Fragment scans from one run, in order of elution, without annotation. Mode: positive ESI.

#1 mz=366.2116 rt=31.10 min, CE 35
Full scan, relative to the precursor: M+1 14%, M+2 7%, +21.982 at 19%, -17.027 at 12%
348.2870 Th / 42
204.1251 Th / 1000
158.1759 Th / 127

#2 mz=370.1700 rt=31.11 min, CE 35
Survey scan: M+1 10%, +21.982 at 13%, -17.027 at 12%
361.2856 Th / 161
352.8940 Th / 880
352.0098 Th / 1000
335.1217 Th / 615
328.3480 Th / 84
324.8701 Th / 149
317.1664 Th / 193
316.3682 Th / 104
307.0062 Th / 167
298.9726 Th / 448
289.1325 Th / 128
285.1975 Th / 82
281.0984 Th / 145
280.2976 Th / 92
268.0455 Th / 94
208.1160 Th / 172
190.0557 Th / 291
148.9684 Th / 157

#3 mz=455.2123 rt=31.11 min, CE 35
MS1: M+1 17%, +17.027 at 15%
448.7000 Th / 41
440.4294 Th / 26
439.2122 Th / 1000
421.1108 Th / 111
413.2626 Th / 63
389.2705 Th / 39
375.0435 Th / 35
366.8105 Th / 43
339.0687 Th / 47
325.2191 Th / 144
323.1432 Th / 29
309.8792 Th / 25
307.2539 Th / 66
295.0746 Th / 37
286.9640 Th / 131
276.0673 Th / 29
241.0100 Th / 40
163.0576 Th / 141

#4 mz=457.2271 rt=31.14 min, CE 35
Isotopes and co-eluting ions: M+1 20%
448.8595 Th / 39
440.1425 Th / 34
439.1437 Th / 1000
421.4234 Th / 46
415.1604 Th / 25
413.2449 Th / 42
401.0922 Th / 26
400.3018 Th / 82
395.8584 Th / 28
375.7145 Th / 49
339.1284 Th / 44
294.9527 Th / 98
293.2000 Th / 26
289.0922 Th / 39
287.2431 Th / 42
276.8987 Th / 56
253.3112 Th / 54
194.8487 Th / 27

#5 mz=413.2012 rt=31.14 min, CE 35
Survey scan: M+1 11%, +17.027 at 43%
404.9902 Th / 209
395.2122 Th / 1000
385.0034 Th / 107
383.1287 Th / 69
367.3418 Th / 148
363.7851 Th / 76
351.3976 Th / 176
326.0164 Th / 124
324.7676 Th / 66
311.1289 Th / 69
301.2434 Th / 104
300.0020 Th / 70
293.2067 Th / 88
251.0832 Th / 267
235.2737 Th / 67
221.1069 Th / 101
217.9871 Th / 64
189.0501 Th / 70

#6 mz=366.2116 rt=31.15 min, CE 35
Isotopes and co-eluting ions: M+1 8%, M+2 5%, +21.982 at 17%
348.0130 Th / 24
204.0902 Th / 1000
158.0335 Th / 125

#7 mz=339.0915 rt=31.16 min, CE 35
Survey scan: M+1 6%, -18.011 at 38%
321.1953 Th / 1000
319.9771 Th / 57
316.2158 Th / 21
310.8069 Th / 39
309.2466 Th / 15
303.1758 Th / 154
295.2085 Th / 29
292.9683 Th / 43
285.1445 Th / 21
277.1012 Th / 15
248.1909 Th / 15
225.9626 Th / 17
208.0360 Th / 20
207.1612 Th / 21
205.1143 Th / 18
169.9615 Th / 24
165.0170 Th / 17
131.1154 Th / 25

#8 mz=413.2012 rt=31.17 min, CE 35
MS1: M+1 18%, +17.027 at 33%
395.3428 Th / 1000
394.3571 Th / 362
371.4449 Th / 94
367.2431 Th / 205
365.0958 Th / 103
342.2033 Th / 184
338.1823 Th / 233
337.1354 Th / 74
323.1136 Th / 123
267.2080 Th / 121
258.0980 Th / 69
250.9930 Th / 506
250.2837 Th / 197
234.1254 Th / 77
231.0777 Th / 83
191.0913 Th / 107
137.0491 Th / 128
130.9244 Th / 69

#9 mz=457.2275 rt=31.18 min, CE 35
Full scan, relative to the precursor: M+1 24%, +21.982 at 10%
448.5027 Th / 62
442.9395 Th / 52
440.3146 Th / 80
439.0994 Th / 1000
421.3912 Th / 125
413.0617 Th / 28
375.7786 Th / 21
371.1565 Th / 20
367.2136 Th / 32
336.0391 Th / 26
325.0776 Th / 39
307.7414 Th / 30
295.0414 Th / 37
294.1534 Th / 39
289.1133 Th / 104
287.1671 Th / 77
257.8591 Th / 19
187.9804 Th / 19

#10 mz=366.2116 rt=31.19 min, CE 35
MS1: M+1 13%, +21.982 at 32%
348.0771 Th / 56
320.3109 Th / 13
204.0810 Th / 1000
186.1526 Th / 12
159.0247 Th / 12
158.0897 Th / 117

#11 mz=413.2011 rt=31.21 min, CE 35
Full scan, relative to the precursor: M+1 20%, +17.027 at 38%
403.8376 Th / 187
395.1217 Th / 1000
377.3330 Th / 177
369.7141 Th / 233
367.0588 Th / 307
354.1769 Th / 79
350.3171 Th / 93
341.0547 Th / 90
339.8127 Th / 114
301.0740 Th / 161
297.2890 Th / 83
279.1868 Th / 87
263.2873 Th / 89
259.1494 Th / 138
251.2649 Th / 134
241.2439 Th / 76
203.0669 Th / 76
201.0146 Th / 177

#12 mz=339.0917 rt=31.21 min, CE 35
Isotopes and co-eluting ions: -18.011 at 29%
330.1876 Th / 18
321.1741 Th / 1000
319.9645 Th / 44
310.6814 Th / 35
309.3101 Th / 16
303.2017 Th / 133
297.8349 Th / 20
295.1900 Th / 17
293.1419 Th / 31
282.9056 Th / 30
277.0686 Th / 34
270.1295 Th / 31
250.8670 Th / 43
205.1887 Th / 21
201.0944 Th / 21
176.8679 Th / 20
175.0150 Th / 14
162.9659 Th / 15

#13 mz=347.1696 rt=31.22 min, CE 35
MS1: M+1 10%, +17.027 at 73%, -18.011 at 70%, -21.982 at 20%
338.2978 Th / 18
337.6505 Th / 62
329.0934 Th / 1000
303.1553 Th / 77
301.0667 Th / 15
287.1467 Th / 33
285.1406 Th / 14
265.1208 Th / 20
203.1042 Th / 11
190.7936 Th / 14
185.0886 Th / 164
183.9945 Th / 30
166.9747 Th / 68
157.1201 Th / 36
139.0658 Th / 61

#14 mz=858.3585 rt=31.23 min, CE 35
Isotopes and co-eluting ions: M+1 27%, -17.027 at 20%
840.2884 Th / 153
828.4564 Th / 182
816.7148 Th / 487
777.2172 Th / 1000
769.6423 Th / 187
618.2123 Th / 204
606.2147 Th / 305
519.2809 Th / 388
414.1763 Th / 170
317.1354 Th / 272
286.2087 Th / 187

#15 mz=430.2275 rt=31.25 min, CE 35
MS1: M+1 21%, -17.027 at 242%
413.2114 Th / 138
412.1085 Th / 271
394.7982 Th / 44
384.1112 Th / 158
371.0200 Th / 69
353.2592 Th / 37
349.8033 Th / 47
345.1776 Th / 39
338.8670 Th / 1000
321.1374 Th / 204
302.7219 Th / 53
301.2727 Th / 36
268.1801 Th / 129
256.7641 Th / 38
222.9902 Th / 139
162.9009 Th / 35
160.0751 Th / 76
146.9350 Th / 37

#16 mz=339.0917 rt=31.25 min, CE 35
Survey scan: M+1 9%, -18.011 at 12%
329.6986 Th / 18
324.0844 Th / 15
322.1026 Th / 26
321.1262 Th / 1000
311.2542 Th / 55
303.3033 Th / 176
295.1989 Th / 15
293.0668 Th / 47
280.7455 Th / 23
269.2708 Th / 17
219.0463 Th / 32
216.2228 Th / 22
200.8121 Th / 19
193.0661 Th / 20
158.9030 Th / 34
156.0538 Th / 46
123.1452 Th / 19
113.1230 Th / 21

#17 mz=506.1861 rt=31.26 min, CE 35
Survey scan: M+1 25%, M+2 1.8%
489.2895 Th / 520
483.6853 Th / 78
479.7627 Th / 73
435.4367 Th / 37
389.2180 Th / 52
345.1016 Th / 393
331.1581 Th / 34
328.0484 Th / 323
327.2506 Th / 1000
326.1166 Th / 378
324.9707 Th / 215
310.1704 Th / 328
272.0811 Th / 38
183.0182 Th / 55
166.0142 Th / 524
164.9070 Th / 845
148.0981 Th / 318
146.9983 Th / 552

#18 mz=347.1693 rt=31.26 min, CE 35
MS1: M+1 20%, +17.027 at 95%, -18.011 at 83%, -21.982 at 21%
338.3421 Th / 37
330.1003 Th / 12
329.1056 Th / 1000
311.2059 Th / 16
303.1540 Th / 54
301.0547 Th / 23
284.8958 Th / 11
283.1504 Th / 10
185.0666 Th / 124
184.1194 Th / 42
167.0014 Th / 23
157.0782 Th / 16
139.0163 Th / 42
116.0023 Th / 13

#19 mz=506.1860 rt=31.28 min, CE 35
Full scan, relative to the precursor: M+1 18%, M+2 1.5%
488.3102 Th / 76
470.7280 Th / 46
407.2082 Th / 15
374.1819 Th / 11
344.1985 Th / 168
326.8139 Th / 563
326.0025 Th / 152
324.9498 Th / 271
324.3026 Th / 29
313.0620 Th / 40
310.1621 Th / 11
309.0437 Th / 694
308.1792 Th / 68
288.9616 Th / 16
263.0206 Th / 27
180.0241 Th / 23
164.9964 Th / 1000
147.0206 Th / 615

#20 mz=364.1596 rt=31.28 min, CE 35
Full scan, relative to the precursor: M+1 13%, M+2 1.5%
347.0635 Th / 41
346.2278 Th / 944
344.9753 Th / 15
336.0942 Th / 23
331.9159 Th / 12
328.1506 Th / 108
319.1103 Th / 42
318.1549 Th / 14
253.2420 Th / 15
202.0641 Th / 90
190.0661 Th / 12
179.9294 Th / 27
172.2042 Th / 28
166.9496 Th / 1000
149.0503 Th / 16
130.1090 Th / 30
121.1210 Th / 35
114.8372 Th / 18

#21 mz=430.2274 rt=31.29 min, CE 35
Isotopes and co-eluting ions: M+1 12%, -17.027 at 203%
421.7278 Th / 24
413.0837 Th / 32
412.1036 Th / 153
394.6869 Th / 20
384.1347 Th / 86
355.6759 Th / 47
343.2624 Th / 28
342.2267 Th / 20
338.9693 Th / 1000
338.1682 Th / 124
320.8115 Th / 625
319.7953 Th / 30
268.0779 Th / 69
236.9095 Th / 27
235.1228 Th / 22
223.1319 Th / 63
162.9735 Th / 74
160.0650 Th / 65

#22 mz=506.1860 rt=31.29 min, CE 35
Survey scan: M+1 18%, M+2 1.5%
489.1873 Th / 302
460.8403 Th / 76
389.0787 Th / 76
345.2202 Th / 199
344.1144 Th / 66
331.0591 Th / 57
327.7997 Th / 545
327.1533 Th / 625
326.0739 Th / 275
325.1964 Th / 135
310.1555 Th / 541
309.3238 Th / 354
308.3715 Th / 152
179.9845 Th / 67
166.0682 Th / 667
164.9990 Th / 1000
148.0735 Th / 414
147.0638 Th / 277

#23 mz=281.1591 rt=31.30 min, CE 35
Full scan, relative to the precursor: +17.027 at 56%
265.2633 Th / 313
264.1188 Th / 110
263.0537 Th / 1000
252.7850 Th / 129
245.2212 Th / 519
237.1146 Th / 157
235.0325 Th / 589
207.1936 Th / 144
205.1371 Th / 189
203.0993 Th / 120
191.2099 Th / 94
162.8649 Th / 104
162.0204 Th / 438
147.1302 Th / 109
136.9919 Th / 147
135.9637 Th / 95
127.1080 Th / 140
118.9285 Th / 217

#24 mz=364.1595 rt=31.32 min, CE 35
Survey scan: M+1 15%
355.2034 Th / 107
346.9571 Th / 64
346.1313 Th / 1000
345.0932 Th / 47
341.0863 Th / 26
328.1611 Th / 244
322.0987 Th / 24
319.2947 Th / 38
318.0356 Th / 72
310.3213 Th / 27
307.9431 Th / 21
305.2260 Th / 26
264.0854 Th / 19
243.1917 Th / 19
202.1574 Th / 113
170.8160 Th / 31
167.0886 Th / 462
149.0176 Th / 44

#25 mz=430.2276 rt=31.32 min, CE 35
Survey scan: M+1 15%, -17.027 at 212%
412.8495 Th / 62
412.0371 Th / 102
393.7586 Th / 13
384.1549 Th / 18
371.2306 Th / 12
338.7698 Th / 1000
320.8870 Th / 592
319.9335 Th / 87
302.9851 Th / 35
268.1520 Th / 43
250.2071 Th / 14
236.8571 Th / 40
222.9001 Th / 20
162.8727 Th / 90
159.9927 Th / 16

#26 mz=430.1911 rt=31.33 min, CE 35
413.3004 Th / 26
412.3862 Th / 159
411.3414 Th / 24
384.0429 Th / 60
371.1623 Th / 20
356.1590 Th / 38
338.9825 Th / 1000
338.1949 Th / 148
320.9012 Th / 722
319.8541 Th / 60
302.9830 Th / 59
268.1519 Th / 38
250.2789 Th / 19
236.8920 Th / 25
223.1804 Th / 21
162.9270 Th / 120
159.9584 Th / 24
145.1524 Th / 24

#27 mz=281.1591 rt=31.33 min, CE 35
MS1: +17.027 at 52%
272.0199 Th / 68
266.1708 Th / 85
265.0529 Th / 210
263.0847 Th / 1000
253.1070 Th / 284
245.2765 Th / 345
235.1412 Th / 421
233.0973 Th / 103
223.0237 Th / 72
191.0565 Th / 107
175.1705 Th / 65
173.0849 Th / 134
162.0866 Th / 418
151.0394 Th / 129
149.1186 Th / 81
136.0006 Th / 128
120.0360 Th / 73
109.0379 Th / 112

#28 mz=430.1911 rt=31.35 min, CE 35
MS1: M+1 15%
394.7355 Th / 12
393.7345 Th / 18
377.1561 Th / 10
371.3619 Th / 17
356.1152 Th / 12
338.7599 Th / 1000
320.8871 Th / 562
320.1466 Th / 92
303.0998 Th / 33
268.2460 Th / 27
162.9158 Th / 88
159.9175 Th / 18
144.9091 Th / 21

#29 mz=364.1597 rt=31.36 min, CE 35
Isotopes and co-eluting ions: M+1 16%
347.0094 Th / 33
346.2178 Th / 1000
336.1823 Th / 42
328.1666 Th / 211
318.3167 Th / 83
317.1072 Th / 56
302.0505 Th / 43
292.9905 Th / 64
285.0797 Th / 33
277.9891 Th / 18
258.1682 Th / 17
202.0175 Th / 36
189.9427 Th / 20
184.8261 Th / 58
166.9661 Th / 516
149.1799 Th / 21
130.8963 Th / 34
121.0114 Th / 17

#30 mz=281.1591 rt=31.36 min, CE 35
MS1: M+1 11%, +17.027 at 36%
265.0118 Th / 160
263.0618 Th / 1000
237.1935 Th / 77
235.0751 Th / 318
223.1578 Th / 49
221.2717 Th / 89
219.0873 Th / 107
206.9535 Th / 69
205.0557 Th / 56
199.0962 Th / 119
191.1477 Th / 103
188.9546 Th / 60
165.1459 Th / 91
162.9355 Th / 46
161.9160 Th / 443
120.0156 Th / 140
119.0733 Th / 55
108.9518 Th / 62

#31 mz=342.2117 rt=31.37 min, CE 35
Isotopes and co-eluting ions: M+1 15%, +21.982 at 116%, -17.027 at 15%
325.1095 Th / 80
324.2698 Th / 230
323.3356 Th / 19
307.0554 Th / 55
306.2341 Th / 24
297.3073 Th / 22
284.2521 Th / 10
279.2321 Th / 15
275.1014 Th / 19
260.9737 Th / 20
179.9857 Th / 15
162.9893 Th / 17
135.0523 Th / 1000
117.1161 Th / 10

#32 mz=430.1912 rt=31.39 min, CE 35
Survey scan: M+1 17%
412.6797 Th / 103
383.9394 Th / 17
356.0825 Th / 18
338.9949 Th / 1000
338.1131 Th / 166
320.9111 Th / 648
320.0021 Th / 89
302.7130 Th / 53
268.2334 Th / 31
236.8057 Th / 54
223.1385 Th / 12
162.8996 Th / 85
145.0063 Th / 24

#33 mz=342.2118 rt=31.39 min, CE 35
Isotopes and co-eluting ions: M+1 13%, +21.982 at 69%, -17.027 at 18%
325.1216 Th / 46
324.3571 Th / 166
323.7142 Th / 34
319.8886 Th / 13
314.3518 Th / 192
310.1059 Th / 16
307.1876 Th / 16
306.2414 Th / 11
296.3584 Th / 55
279.0219 Th / 19
180.0086 Th / 20
135.0524 Th / 1000
117.0345 Th / 20

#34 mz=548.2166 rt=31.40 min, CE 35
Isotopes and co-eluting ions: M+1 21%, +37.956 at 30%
530.1556 Th / 24
512.2892 Th / 16
386.1088 Th / 1000
384.1782 Th / 33
371.1662 Th / 10
239.1319 Th / 97

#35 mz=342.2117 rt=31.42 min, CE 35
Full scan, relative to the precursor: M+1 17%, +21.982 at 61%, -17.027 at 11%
333.2962 Th / 11
325.1227 Th / 17
324.2767 Th / 170
323.2257 Th / 11
314.3648 Th / 134
297.0581 Th / 18
296.1857 Th / 28
291.2578 Th / 16
179.9048 Th / 17
162.9146 Th / 11
134.9599 Th / 1000
117.0212 Th / 22

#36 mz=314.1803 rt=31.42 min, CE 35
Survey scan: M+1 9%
295.6981 Th / 138
290.7230 Th / 16
283.0642 Th / 53
278.0335 Th / 21
268.9479 Th / 45
169.1161 Th / 12
151.8511 Th / 27
135.0216 Th / 1000

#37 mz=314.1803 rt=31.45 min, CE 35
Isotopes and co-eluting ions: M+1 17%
295.8133 Th / 128
282.9841 Th / 63
269.1044 Th / 13
268.2537 Th / 10
152.0568 Th / 19
134.9805 Th / 1000
116.9074 Th / 26

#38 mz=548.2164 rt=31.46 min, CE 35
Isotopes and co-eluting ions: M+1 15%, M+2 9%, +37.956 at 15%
530.2527 Th / 24
512.3834 Th / 27
494.2465 Th / 21
386.1899 Th / 1000
385.3129 Th / 134
384.1456 Th / 38
239.0872 Th / 89

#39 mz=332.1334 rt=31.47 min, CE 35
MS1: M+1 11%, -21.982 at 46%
314.9567 Th / 168
314.1219 Th / 251
313.2406 Th / 223
286.2169 Th / 47
279.0659 Th / 542
261.0155 Th / 442
243.0883 Th / 46
233.1271 Th / 31
230.9919 Th / 22
218.9343 Th / 1000
192.9840 Th / 42
179.9738 Th / 651
170.0300 Th / 349
162.9979 Th / 57
152.9576 Th / 160
151.9314 Th / 59
145.0421 Th / 36
107.0408 Th / 36

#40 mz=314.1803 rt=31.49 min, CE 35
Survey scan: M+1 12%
296.9310 Th / 162
296.3250 Th / 239
283.1067 Th / 16
269.1181 Th / 20
152.0853 Th / 16
135.0333 Th / 1000
116.9191 Th / 28

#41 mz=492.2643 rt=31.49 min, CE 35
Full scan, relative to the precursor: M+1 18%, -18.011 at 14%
475.0154 Th / 208
474.2388 Th / 80
345.1220 Th / 14
313.1436 Th / 1000

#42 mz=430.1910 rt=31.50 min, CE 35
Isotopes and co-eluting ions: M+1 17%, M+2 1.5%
414.0694 Th / 50
413.2826 Th / 184
400.9368 Th / 33
385.0696 Th / 726
344.9027 Th / 30
342.1004 Th / 29
339.9371 Th / 1000
338.9099 Th / 427
338.2825 Th / 109
326.0296 Th / 25
321.8564 Th / 528
320.8740 Th / 312
320.2689 Th / 88
303.9097 Th / 27
302.2570 Th / 48
269.2071 Th / 79
236.9820 Th / 29
162.9049 Th / 41

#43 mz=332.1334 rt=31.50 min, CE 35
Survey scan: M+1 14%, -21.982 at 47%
314.9998 Th / 125
314.1921 Th / 237
313.1734 Th / 176
286.1270 Th / 47
279.0304 Th / 635
261.0140 Th / 499
243.1415 Th / 41
218.9490 Th / 1000
200.9328 Th / 33
193.0482 Th / 70
180.1024 Th / 812
173.0236 Th / 28
169.9660 Th / 384
163.1166 Th / 53
153.0455 Th / 144
152.0091 Th / 99
144.9769 Th / 72
106.9434 Th / 40

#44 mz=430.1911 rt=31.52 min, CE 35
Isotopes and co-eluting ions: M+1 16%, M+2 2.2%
422.3411 Th / 50
413.4117 Th / 215
412.2545 Th / 47
401.2777 Th / 47
395.9506 Th / 24
395.0125 Th / 29
385.1393 Th / 1000
356.2474 Th / 20
339.9254 Th / 877
338.8124 Th / 515
321.8620 Th / 587
320.7576 Th / 329
304.0033 Th / 43
302.2083 Th / 62
269.1387 Th / 48
239.1155 Th / 29
164.0220 Th / 50
162.9330 Th / 44

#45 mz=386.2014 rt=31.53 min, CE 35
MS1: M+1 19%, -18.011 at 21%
371.4001 Th / 104
368.9279 Th / 714
368.1531 Th / 1000
351.0838 Th / 155
341.1818 Th / 134
324.3308 Th / 98
314.1951 Th / 89
297.0469 Th / 146
296.0499 Th / 116
294.9303 Th / 691
268.2960 Th / 81
258.7759 Th / 203
239.2954 Th / 109
224.2328 Th / 602
179.1734 Th / 129
138.0965 Th / 202
135.0269 Th / 133
120.9630 Th / 202

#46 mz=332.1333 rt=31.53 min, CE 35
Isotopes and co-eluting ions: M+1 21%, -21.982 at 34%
314.9636 Th / 172
314.2184 Th / 177
297.0438 Th / 35
279.0419 Th / 608
261.0612 Th / 490
243.0655 Th / 39
218.9496 Th / 1000
201.0394 Th / 33
193.0885 Th / 41
180.0628 Th / 808
173.0439 Th / 29
170.0142 Th / 440
162.9823 Th / 70
153.0256 Th / 159
152.0380 Th / 102
144.9990 Th / 83
127.0665 Th / 34
106.9667 Th / 37

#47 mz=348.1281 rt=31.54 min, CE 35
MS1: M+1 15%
330.9913 Th / 438
330.2475 Th / 479
329.1169 Th / 136
327.2627 Th / 12
315.8044 Th / 18
312.8532 Th / 109
302.0005 Th / 22
301.1674 Th / 12
267.0871 Th / 30
227.0498 Th / 15
225.2311 Th / 10
185.9722 Th / 21
180.0229 Th / 149
168.9989 Th / 1000
144.0777 Th / 20
125.0141 Th / 20

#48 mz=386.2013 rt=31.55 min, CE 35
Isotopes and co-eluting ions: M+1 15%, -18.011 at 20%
368.8893 Th / 599
368.1506 Th / 1000
358.0432 Th / 130
355.2999 Th / 138
350.9823 Th / 72
340.3471 Th / 485
331.8597 Th / 104
326.3613 Th / 530
314.3535 Th / 200
312.9555 Th / 126
294.9512 Th / 837
258.8059 Th / 166
245.1770 Th / 80
238.9207 Th / 75
224.2341 Th / 466
205.9573 Th / 199
133.9845 Th / 75
120.9989 Th / 215

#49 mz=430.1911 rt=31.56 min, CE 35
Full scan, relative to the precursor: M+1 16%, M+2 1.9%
413.7076 Th / 148
413.0206 Th / 148
412.1569 Th / 53
403.1866 Th / 34
400.9429 Th / 46
395.0721 Th / 51
391.8035 Th / 52
385.0713 Th / 1000
340.0334 Th / 844
339.0636 Th / 626
338.3098 Th / 140
321.8940 Th / 549
320.8872 Th / 365
320.2606 Th / 73
303.2809 Th / 33
269.0096 Th / 54
238.0281 Th / 41
162.9155 Th / 97

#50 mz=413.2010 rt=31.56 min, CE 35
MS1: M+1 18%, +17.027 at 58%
399.1600 Th / 99
398.1312 Th / 114
394.9867 Th / 1000
378.1127 Th / 138
376.9936 Th / 55
369.1637 Th / 82
367.1746 Th / 152
359.3762 Th / 57
341.8455 Th / 104
325.1205 Th / 66
274.3057 Th / 68
251.1962 Th / 167
241.1396 Th / 60
235.2042 Th / 65
229.0802 Th / 55
216.0884 Th / 123
215.2563 Th / 68
196.8067 Th / 106

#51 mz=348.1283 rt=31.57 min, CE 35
332.9769 Th / 12
330.8654 Th / 434
330.1913 Th / 369
329.1248 Th / 137
313.0566 Th / 77
302.2599 Th / 13
295.1192 Th / 17
285.2884 Th / 12
217.0824 Th / 12
204.0470 Th / 12
186.0313 Th / 29
185.1827 Th / 12
179.9610 Th / 110
168.9497 Th / 1000
150.9632 Th / 14
125.0884 Th / 23

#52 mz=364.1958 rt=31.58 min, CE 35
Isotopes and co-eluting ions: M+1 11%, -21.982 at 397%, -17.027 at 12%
355.2325 Th / 66
347.0803 Th / 204
346.1852 Th / 1000
337.3353 Th / 57
328.3088 Th / 143
320.1965 Th / 49
318.1440 Th / 258
300.8413 Th / 51
282.3278 Th / 45
272.2934 Th / 112
252.0208 Th / 45
225.1852 Th / 49
216.8998 Th / 99
211.0047 Th / 59
202.2045 Th / 119
185.1148 Th / 564
167.0678 Th / 387
149.1525 Th / 121

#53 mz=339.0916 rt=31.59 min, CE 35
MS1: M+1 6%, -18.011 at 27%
329.6633 Th / 175
321.0070 Th / 1000
320.2863 Th / 344
303.0294 Th / 76
301.7648 Th / 68
298.2408 Th / 51
295.2232 Th / 130
293.0889 Th / 142
282.9175 Th / 43
267.0227 Th / 64
197.0322 Th / 60
192.1866 Th / 49
176.9892 Th / 180
163.1340 Th / 132
159.0367 Th / 229
144.9429 Th / 46
130.9642 Th / 78
130.0991 Th / 94

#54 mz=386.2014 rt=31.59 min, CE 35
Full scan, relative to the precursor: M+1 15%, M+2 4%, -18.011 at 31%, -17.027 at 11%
368.9378 Th / 842
368.1390 Th / 1000
344.9960 Th / 128
342.3062 Th / 134
341.1273 Th / 152
340.3219 Th / 919
326.3154 Th / 564
323.2411 Th / 132
298.0928 Th / 107
295.0256 Th / 891
263.1950 Th / 113
246.9467 Th / 110
239.1853 Th / 123
236.8981 Th / 186
224.1279 Th / 701
179.0452 Th / 149
163.9898 Th / 139
137.9379 Th / 289

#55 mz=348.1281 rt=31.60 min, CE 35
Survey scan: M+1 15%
331.1194 Th / 193
329.2540 Th / 105
313.1043 Th / 46
312.3688 Th / 52
302.1827 Th / 26
267.1447 Th / 12
258.0251 Th / 16
246.0852 Th / 13
225.1214 Th / 11
185.9175 Th / 13
180.0172 Th / 124
172.0984 Th / 11
169.0235 Th / 1000

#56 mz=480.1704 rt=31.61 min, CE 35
462.2921 Th / 661
461.3877 Th / 137
444.9576 Th / 1000
444.1751 Th / 716
443.1615 Th / 133
426.9246 Th / 256
409.1960 Th / 188
408.2785 Th / 82
395.2408 Th / 155
392.2107 Th / 120
349.2918 Th / 213
348.0157 Th / 161
323.3421 Th / 109
305.1566 Th / 82
283.0424 Th / 96
282.2508 Th / 152
265.0932 Th / 208
238.9804 Th / 99

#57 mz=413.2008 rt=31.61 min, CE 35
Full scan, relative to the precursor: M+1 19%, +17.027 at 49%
395.2346 Th / 1000
383.4488 Th / 117
377.3330 Th / 250
369.0190 Th / 147
368.0798 Th / 71
357.9921 Th / 169
350.3616 Th / 156
339.9119 Th / 109
292.3117 Th / 86
282.2563 Th / 96
259.1810 Th / 99
251.0477 Th / 162
243.0892 Th / 190
234.0052 Th / 143
203.0121 Th / 102
181.1157 Th / 84
162.9953 Th / 100
147.1497 Th / 85

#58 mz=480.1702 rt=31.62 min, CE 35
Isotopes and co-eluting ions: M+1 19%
462.9914 Th / 219
462.1126 Th / 484
457.9815 Th / 91
444.9877 Th / 1000
444.2576 Th / 966
426.8594 Th / 205
409.0317 Th / 124
407.2631 Th / 65
398.8586 Th / 81
394.9932 Th / 72
390.1322 Th / 94
300.9393 Th / 103
300.2788 Th / 104
282.8492 Th / 149
280.8848 Th / 161
247.2292 Th / 134
204.9904 Th / 98
178.9781 Th / 91

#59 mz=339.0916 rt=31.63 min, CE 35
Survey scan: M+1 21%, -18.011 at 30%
329.9260 Th / 61
321.0564 Th / 1000
320.2609 Th / 172
319.2513 Th / 56
311.1218 Th / 104
302.8859 Th / 89
295.2523 Th / 46
292.9239 Th / 91
287.0487 Th / 30
285.0696 Th / 40
273.2337 Th / 25
246.9338 Th / 28
177.0925 Th / 57
162.8896 Th / 122
158.9064 Th / 104
147.0058 Th / 41
126.8789 Th / 49
123.0078 Th / 60

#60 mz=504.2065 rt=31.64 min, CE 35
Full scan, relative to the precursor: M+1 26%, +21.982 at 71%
486.3008 Th / 1000
468.3109 Th / 149
450.1784 Th / 40
432.1965 Th / 12
169.9954 Th / 125
152.0514 Th / 74

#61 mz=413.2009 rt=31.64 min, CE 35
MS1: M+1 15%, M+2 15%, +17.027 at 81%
403.8015 Th / 455
401.1599 Th / 239
396.2827 Th / 322
394.9718 Th / 1000
385.0623 Th / 175
377.2478 Th / 167
369.4409 Th / 178
351.6620 Th / 145
350.0089 Th / 84
339.8582 Th / 157
333.0294 Th / 89
325.2708 Th / 85
321.2964 Th / 92
310.3194 Th / 123
257.2125 Th / 127
255.1939 Th / 156
233.1935 Th / 290
186.0978 Th / 153

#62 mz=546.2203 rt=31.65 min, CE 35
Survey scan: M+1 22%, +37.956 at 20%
528.1403 Th / 26
510.3163 Th / 16
435.7037 Th / 16
384.2903 Th / 1000
349.0289 Th / 15
239.2716 Th / 70

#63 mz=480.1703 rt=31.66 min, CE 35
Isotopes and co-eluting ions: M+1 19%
469.0483 Th / 101
462.2084 Th / 591
460.1279 Th / 94
448.2843 Th / 103
444.8752 Th / 1000
444.0836 Th / 905
443.2676 Th / 95
426.9763 Th / 553
421.2622 Th / 144
409.0138 Th / 98
360.1812 Th / 76
351.3302 Th / 73
349.1209 Th / 95
318.1853 Th / 110
287.2727 Th / 104
282.9557 Th / 110
281.6906 Th / 132
232.9705 Th / 111

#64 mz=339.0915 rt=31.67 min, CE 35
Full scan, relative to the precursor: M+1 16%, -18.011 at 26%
329.7151 Th / 109
327.6964 Th / 46
321.2613 Th / 1000
319.1204 Th / 33
311.0859 Th / 183
303.2648 Th / 73
297.1104 Th / 38
294.3042 Th / 45
293.2233 Th / 111
284.7808 Th / 67
278.9839 Th / 40
267.1369 Th / 43
263.2205 Th / 39
209.8309 Th / 36
176.9000 Th / 154
162.9460 Th / 382
159.0048 Th / 218
146.9308 Th / 55

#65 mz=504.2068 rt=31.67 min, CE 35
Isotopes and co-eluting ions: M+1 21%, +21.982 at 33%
486.2128 Th / 1000
468.3378 Th / 150
450.1957 Th / 34
442.3039 Th / 13
324.2736 Th / 10
169.9380 Th / 126
151.9683 Th / 68

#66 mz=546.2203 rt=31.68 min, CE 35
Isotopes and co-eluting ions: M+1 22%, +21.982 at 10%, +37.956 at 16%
530.3174 Th / 10
529.0030 Th / 23
528.1806 Th / 35
510.2787 Th / 20
384.2601 Th / 1000
349.0753 Th / 17
239.1280 Th / 73

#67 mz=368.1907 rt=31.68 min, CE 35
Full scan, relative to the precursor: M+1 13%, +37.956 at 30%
350.6856 Th / 288
350.0513 Th / 386
333.2039 Th / 92
332.3574 Th / 212
326.3575 Th / 418
320.0170 Th / 98
315.0153 Th / 869
305.1055 Th / 154
296.7513 Th / 197
276.9435 Th / 97
266.0405 Th / 93
248.9204 Th / 1000
230.8422 Th / 290
227.1489 Th / 146
211.1312 Th / 190
206.0538 Th / 96
188.7839 Th / 149
104.9108 Th / 92

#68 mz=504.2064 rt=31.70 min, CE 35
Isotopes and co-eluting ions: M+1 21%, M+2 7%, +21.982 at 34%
486.2376 Th / 1000
468.2996 Th / 131
450.2721 Th / 49
332.2118 Th / 12
169.9759 Th / 124
151.9870 Th / 65

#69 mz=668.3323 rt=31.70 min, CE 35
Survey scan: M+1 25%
650.1528 Th / 16
488.9692 Th / 23
327.1774 Th / 1000
283.2595 Th / 18
239.1476 Th / 11

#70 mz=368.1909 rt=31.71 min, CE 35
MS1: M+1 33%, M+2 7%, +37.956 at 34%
350.8773 Th / 221
350.1431 Th / 609
332.9695 Th / 313
331.9917 Th / 94
327.3394 Th / 109
323.9636 Th / 144
319.9675 Th / 105
315.1933 Th / 677
276.9867 Th / 195
266.0070 Th / 97
250.1927 Th / 72
248.9538 Th / 1000
231.0437 Th / 270
226.9761 Th / 205
215.8319 Th / 95
188.9391 Th / 77
188.2388 Th / 84
173.2107 Th / 83

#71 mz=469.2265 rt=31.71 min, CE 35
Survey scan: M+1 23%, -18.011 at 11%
452.0005 Th / 124
451.2065 Th / 908
433.2823 Th / 218
428.1548 Th / 166
424.7797 Th / 252
411.2961 Th / 91
402.8568 Th / 240
400.2818 Th / 85
394.9595 Th / 86
374.8976 Th / 100
337.0535 Th / 194
336.1165 Th / 194
320.1304 Th / 224
317.9221 Th / 136
307.2487 Th / 1000
294.2126 Th / 206
289.3009 Th / 91
239.2225 Th / 112

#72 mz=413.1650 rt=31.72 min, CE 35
403.8645 Th / 292
395.7166 Th / 72
394.9813 Th / 1000
394.2561 Th / 114
383.1623 Th / 166
375.1991 Th / 92
369.1200 Th / 67
368.2282 Th / 122
353.3160 Th / 140
350.1010 Th / 163
340.1436 Th / 94
339.1405 Th / 271
255.1325 Th / 83
239.9434 Th / 79
226.1546 Th / 158
205.8851 Th / 74
164.0583 Th / 119
163.1035 Th / 76

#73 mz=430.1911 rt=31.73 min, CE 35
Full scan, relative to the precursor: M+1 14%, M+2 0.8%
411.3286 Th / 22
356.1857 Th / 17
338.8895 Th / 1000
338.1206 Th / 137
320.8587 Th / 637
320.2361 Th / 185
302.9655 Th / 42
254.0263 Th / 14
236.9781 Th / 36
162.9607 Th / 85
144.9788 Th / 23

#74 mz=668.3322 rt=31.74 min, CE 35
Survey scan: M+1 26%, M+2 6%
489.0540 Th / 23
327.2057 Th / 1000
239.1334 Th / 11

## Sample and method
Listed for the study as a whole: Petroselinum crispum, blank sample
Instrument: LTQ-FT (Thermo Fisher Scientific)
Run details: organism: Petroselinum crispum; cultivar: Paramount; treatment: greenhouse grown, 34S labeled
Dataset: LC-MS analysis of parsley
